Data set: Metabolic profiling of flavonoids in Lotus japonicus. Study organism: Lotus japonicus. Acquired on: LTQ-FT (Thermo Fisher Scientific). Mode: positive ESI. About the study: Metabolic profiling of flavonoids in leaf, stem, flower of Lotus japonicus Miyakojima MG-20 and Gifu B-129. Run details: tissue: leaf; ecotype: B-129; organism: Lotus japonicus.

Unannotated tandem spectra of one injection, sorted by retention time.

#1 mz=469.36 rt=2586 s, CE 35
235.27	100
424.32	18
425.28	29
426.57	22
427.18	17
444.71	18
450.12	41
451.27	54
452.14	31
453.32	27

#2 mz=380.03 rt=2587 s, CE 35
309.89	19
310.95	44
311.91	100
312.94	12

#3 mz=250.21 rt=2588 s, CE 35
101.14	7
115.01	32
116.04	3
117.03	14
173.00	100
174.02	10
175.02	7
230.96	6

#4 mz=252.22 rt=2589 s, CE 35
175.07	3
195.13	2
207.08	100
208.07	8
235.16	2

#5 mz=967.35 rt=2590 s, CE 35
287.18	61
337.22	7
355.14	2
432.96	100
594.95	7
821.07	2

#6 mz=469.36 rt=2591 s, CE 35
235.28	92
382.10	37
423.18	49
425.19	71
426.88	43
450.22	65
451.15	100
452.24	71
456.46	39
460.31	34

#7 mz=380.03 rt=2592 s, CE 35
309.96	22
310.95	44
311.93	100
312.94	12

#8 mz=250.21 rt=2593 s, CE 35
100.97	7
115.01	34
116.11	3
117.07	11
172.98	100
174.07	13
174.93	7
230.94	5

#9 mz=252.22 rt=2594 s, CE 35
175.14	5
195.25	3
207.07	100
208.13	9

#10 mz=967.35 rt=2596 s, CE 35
287.09	65
337.25	6
433.07	100
594.74	6
888.52	4
907.50	3
923.26	5
948.25	3
948.96	3
949.56	4

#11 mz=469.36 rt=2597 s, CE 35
235.21	100
386.88	19
422.36	14
423.17	20
425.06	20
427.33	35
450.19	26
451.21	28
452.37	41
453.20	12

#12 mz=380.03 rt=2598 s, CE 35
310.11	25
310.97	36
311.90	100
312.91	12

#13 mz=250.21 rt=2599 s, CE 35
101.07	5
115.04	29
117.02	12
172.94	100
173.97	9
174.96	6
230.97	4

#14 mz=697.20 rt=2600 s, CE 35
297.19	62
339.11	34
381.22	34
466.97	48
485.08	100
503.02	100
521.01	94
625.02	35
643.03	54
679.08	49

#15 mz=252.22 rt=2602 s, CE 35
172.99	4
174.04	3
175.04	5
195.20	2
197.08	2
207.04	100
208.18	10
235.29	2

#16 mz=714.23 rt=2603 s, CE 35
297.06	45
315.06	30
339.01	38
381.04	36
454.97	26
466.93	33
484.99	100
490.86	32
502.90	33
520.76	39

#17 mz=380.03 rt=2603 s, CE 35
309.98	26
311.01	41
312.00	100
312.93	12

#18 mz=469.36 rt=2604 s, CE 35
235.18	100
323.20	25
367.92	36
379.96	36
382.12	40
425.12	39
449.99	63
451.19	43
452.22	36
453.26	26

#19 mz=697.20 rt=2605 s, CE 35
297.14	57
339.07	40
466.99	48
484.99	100
502.92	87
520.86	73
625.11	33
642.97	52
660.84	39
679.18	30

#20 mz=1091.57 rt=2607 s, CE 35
421.20	37
439.27	56
457.20	22
571.27	26
597.26	36
615.28	100
752.91	20
764.76	65
782.84	26
945.01	64

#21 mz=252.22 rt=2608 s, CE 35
147.11	4
174.11	3
175.08	6
195.01	2
207.05	100
208.11	7
230.10	52
230.80	13

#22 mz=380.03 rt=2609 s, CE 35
309.92	14
310.96	40
311.97	100
313.06	13

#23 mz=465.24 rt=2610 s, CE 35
285.19	23
303.09	3
377.11	3
421.31	2
447.07	100

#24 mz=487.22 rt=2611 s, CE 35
277.18	3
325.26	10
443.22	100
444.27	23
469.26	5

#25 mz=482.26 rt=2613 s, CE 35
285.14	12
303.13	4
437.19	13
438.25	4
439.93	17
440.96	3
441.95	9
447.17	100
464.16	8
464.83	62

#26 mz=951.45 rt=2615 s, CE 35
443.33	3
487.19	100

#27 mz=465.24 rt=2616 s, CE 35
285.15	25
303.05	5
447.11	100

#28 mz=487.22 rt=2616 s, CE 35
277.07	2
325.17	11
443.24	100
444.40	20
469.24	6

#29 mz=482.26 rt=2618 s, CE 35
285.30	11
302.88	3
440.03	12
441.95	6
447.16	100
463.87	6
464.75	58

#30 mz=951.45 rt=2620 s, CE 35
443.30	3
487.27	100

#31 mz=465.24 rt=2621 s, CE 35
285.23	22
303.13	3
447.15	100

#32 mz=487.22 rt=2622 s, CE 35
203.14	2
277.06	3
325.26	10
443.28	100
444.36	21
469.23	6

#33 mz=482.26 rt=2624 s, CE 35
285.17	11
289.13	6
302.98	3
439.96	47
440.97	8
441.96	27
447.12	100
457.46	6
463.21	13
464.81	81

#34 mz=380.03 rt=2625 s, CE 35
309.94	23
310.95	42
311.92	100
312.94	13

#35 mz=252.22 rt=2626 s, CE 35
147.06	7
174.17	3
175.17	3
195.20	3
207.00	98
208.11	11
230.22	100
231.23	5
235.15	2

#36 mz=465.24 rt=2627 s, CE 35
229.19	5
230.21	3
285.13	21
303.05	7
374.88	4
440.24	3
445.17	4
446.03	4
447.12	100
448.12	4

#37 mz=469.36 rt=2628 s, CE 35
235.21	100
421.25	15
423.16	32
425.16	15
426.90	17
450.02	28
451.11	44
452.23	34
453.29	58
458.96	16

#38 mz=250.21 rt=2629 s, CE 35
101.05	6
114.92	32
116.02	2
116.98	11
172.99	100
174.16	11
175.03	6
230.97	6

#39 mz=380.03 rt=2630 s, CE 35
309.98	21
311.08	54
312.01	100
313.01	15

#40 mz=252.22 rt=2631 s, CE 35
173.09	2
175.01	5
195.11	2
207.03	100
207.98	10
230.27	15
235.12	2

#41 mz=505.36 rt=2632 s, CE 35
268.06	8
271.26	100
342.01	17
383.45	10
459.20	14
459.99	8
482.23	52
485.89	12
486.97	13
488.26	8

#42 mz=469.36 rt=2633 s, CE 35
235.16	100
382.31	29
422.89	33
423.89	35
425.02	37
426.88	32
450.36	34
451.10	43
452.13	28
453.23	64

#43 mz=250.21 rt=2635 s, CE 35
100.99	5
114.91	30
116.97	12
173.00	100
174.04	9
174.95	6
231.05	4

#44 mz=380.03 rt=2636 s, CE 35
309.90	16
310.96	42
311.93	100
312.96	13

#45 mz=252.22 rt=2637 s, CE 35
173.16	3
175.09	3
195.20	3
207.11	100
208.16	10
230.25	15
233.01	2

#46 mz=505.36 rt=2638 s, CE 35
271.31	100
342.25	20
459.21	68
460.18	56
482.43	51
486.17	30
487.06	46
487.94	28
488.79	23
494.59	23

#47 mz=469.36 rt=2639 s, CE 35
235.17	100
297.13	24
380.01	31
382.26	82
422.57	28
425.12	37
427.16	43
450.12	39
451.14	96
452.22	33

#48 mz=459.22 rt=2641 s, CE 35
133.14	9
175.16	100
193.03	59
211.03	66
415.19	13
417.51	7
423.00	11
440.23	11
440.96	32
442.12	6

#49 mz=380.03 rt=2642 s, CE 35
309.92	22
310.97	40
311.94	100
313.01	14

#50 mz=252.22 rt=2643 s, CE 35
172.88	4
175.00	6
195.11	2
207.05	100
208.15	8
230.19	11
232.97	2

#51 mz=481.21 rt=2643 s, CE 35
289.11	3
395.30	9
437.27	100
438.25	23
439.25	4
440.03	22
441.10	3
457.38	4

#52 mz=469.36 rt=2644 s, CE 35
235.31	100
288.97	25
315.15	23
382.24	21
425.12	22
427.24	23
428.37	21
439.12	25
451.20	45
452.23	31

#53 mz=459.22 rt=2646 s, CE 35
133.09	11
175.14	100
193.03	59
210.99	60
249.01	7
404.98	4
415.05	7
422.97	17
440.11	9
440.94	28

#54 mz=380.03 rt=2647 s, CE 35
310.11	18
311.03	42
311.96	100
312.93	14

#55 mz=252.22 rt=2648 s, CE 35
115.11	3
173.06	2
175.01	5
197.21	2
207.08	100
208.07	9
230.28	4

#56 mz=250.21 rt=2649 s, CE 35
101.01	5
114.95	31
115.96	3
117.08	11
173.01	100
174.04	8
175.11	9
230.96	4

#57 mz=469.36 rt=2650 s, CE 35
235.22	100
314.98	47
412.43	29
432.05	29
439.08	26
450.32	45
451.23	68
452.09	41
453.17	82
459.96	42

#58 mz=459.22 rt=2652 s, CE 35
133.14	7
175.22	58
193.12	41
209.10	6
211.06	100
415.15	19
417.93	10
423.13	26
440.47	15
441.15	30

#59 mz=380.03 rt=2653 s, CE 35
309.97	17
310.95	41
311.98	100
312.94	11

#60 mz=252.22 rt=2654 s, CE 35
146.98	2
175.10	4
195.23	2
207.08	100
208.16	9
243.21	3

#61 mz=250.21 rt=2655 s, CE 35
101.10	5
114.96	34
116.03	2
117.05	14
133.13	2
173.05	100
174.06	13
175.02	8
231.00	5

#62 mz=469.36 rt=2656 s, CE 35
235.12	100
425.18	27
427.26	47
437.20	27
439.30	22
450.22	40
451.16	48
452.02	47
453.15	40
459.41	25

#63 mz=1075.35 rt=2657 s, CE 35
327.09	26
339.15	100
357.16	65
471.12	36
489.13	26
797.04	28
1026.99	27
1030.98	48
1045.02	79
1057.10	98

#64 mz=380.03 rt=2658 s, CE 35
309.95	14
310.93	39
311.89	100
312.97	12

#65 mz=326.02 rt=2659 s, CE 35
268.19	5
284.98	100
286.05	11
302.82	12

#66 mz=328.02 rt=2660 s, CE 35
283.16	7
285.04	7
286.03	18
287.02	100
287.97	15
304.01	3
304.83	12
305.96	2

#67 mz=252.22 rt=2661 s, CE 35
173.01	3
174.00	3
175.02	6
195.15	2
207.06	100
208.16	8

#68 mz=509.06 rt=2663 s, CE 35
285.01	100
286.05	15
287.00	87
288.04	11
289.05	8
302.79	10
304.05	3
304.84	6

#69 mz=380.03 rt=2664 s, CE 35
309.93	19
310.97	42
311.97	100
312.92	11

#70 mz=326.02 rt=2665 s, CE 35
285.00	100
286.01	12
302.76	14

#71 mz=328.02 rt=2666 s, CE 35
285.08	7
286.27	20
287.09	100
288.08	13
303.95	3
304.80	13

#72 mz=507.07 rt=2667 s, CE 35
285.00	100
286.03	10
287.03	40
302.82	10
304.83	6

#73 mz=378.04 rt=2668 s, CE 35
308.14	6
309.27	26
309.99	100
311.07	13

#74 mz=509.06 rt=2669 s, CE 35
285.06	100
286.25	19
287.07	79
288.05	7
289.14	8
302.84	9
304.87	6

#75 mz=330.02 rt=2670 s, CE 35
283.17	2
287.03	100
287.99	38
289.03	52
290.02	7
304.85	10
305.84	4
306.78	8

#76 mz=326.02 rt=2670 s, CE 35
284.97	100
286.03	11
302.80	13

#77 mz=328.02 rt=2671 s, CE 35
285.06	6
286.04	15
287.01	100
287.99	13
304.08	4
304.82	11

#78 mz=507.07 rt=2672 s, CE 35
285.02	100
286.04	10
286.97	40
302.77	9
304.23	2
305.03	5

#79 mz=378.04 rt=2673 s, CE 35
308.00	7
309.23	26
310.00	100
311.02	14

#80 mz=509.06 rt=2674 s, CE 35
285.07	100
286.24	21
287.08	87
288.16	12
289.04	8
302.84	11
304.84	9

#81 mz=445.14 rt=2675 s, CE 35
223.12	100

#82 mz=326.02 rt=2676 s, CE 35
285.07	100
286.07	12
302.81	13

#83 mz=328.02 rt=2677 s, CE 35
284.94	6
286.17	21
287.01	100
288.02	11
304.08	4
304.83	11

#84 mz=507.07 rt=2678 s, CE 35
285.02	100
286.03	10
287.03	44
302.79	11
304.94	4

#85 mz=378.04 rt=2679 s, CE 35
307.98	5
309.24	25
310.00	100
311.09	12

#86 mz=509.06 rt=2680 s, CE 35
285.06	100
286.25	19
287.08	87
288.13	9
289.02	7
302.76	12
303.95	3
304.78	9

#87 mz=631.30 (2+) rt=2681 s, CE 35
386.95	43
395.98	25
467.95	73
469.00	37
476.98	100
549.92	79
557.87	44
615.13	23
777.06	60
953.13	59

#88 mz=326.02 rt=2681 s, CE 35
285.01	100
286.00	11
302.78	14

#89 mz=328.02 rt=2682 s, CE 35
285.05	5
286.08	16
287.07	100
288.06	13
303.92	2
304.78	14

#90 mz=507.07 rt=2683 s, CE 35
285.02	100
286.07	11
287.03	45
302.81	10
304.88	4

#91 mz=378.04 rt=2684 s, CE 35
308.14	6
309.24	24
309.97	100
311.08	10

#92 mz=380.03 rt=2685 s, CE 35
309.97	24
310.97	41
311.91	100
313.00	11

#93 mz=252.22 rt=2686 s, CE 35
173.15	3
174.11	3
175.13	5
195.21	2
207.07	100
208.11	10
230.21	7

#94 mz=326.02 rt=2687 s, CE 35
285.01	100
286.03	11
302.81	13

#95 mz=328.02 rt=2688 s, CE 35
283.19	5
285.09	7
286.21	19
287.10	100
288.07	12
304.15	3
304.78	11

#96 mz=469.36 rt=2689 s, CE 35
235.28	90
245.18	82
247.14	40
285.11	100
289.06	31
309.21	39
381.79	31
425.15	39
426.01	92
451.37	48

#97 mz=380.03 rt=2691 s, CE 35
309.97	14
311.02	42
311.98	100
312.97	11

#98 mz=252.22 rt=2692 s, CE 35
174.17	3
175.01	5
195.11	3
207.08	100
208.10	10
221.30	3
230.24	37
231.19	3
235.19	2
243.15	3

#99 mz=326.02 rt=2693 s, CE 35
268.22	11
269.30	3
284.99	100
286.01	12
302.81	12

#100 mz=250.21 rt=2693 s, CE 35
101.05	5
114.99	29
117.03	12
132.95	2
172.98	100
173.99	11
175.05	6
231.00	5
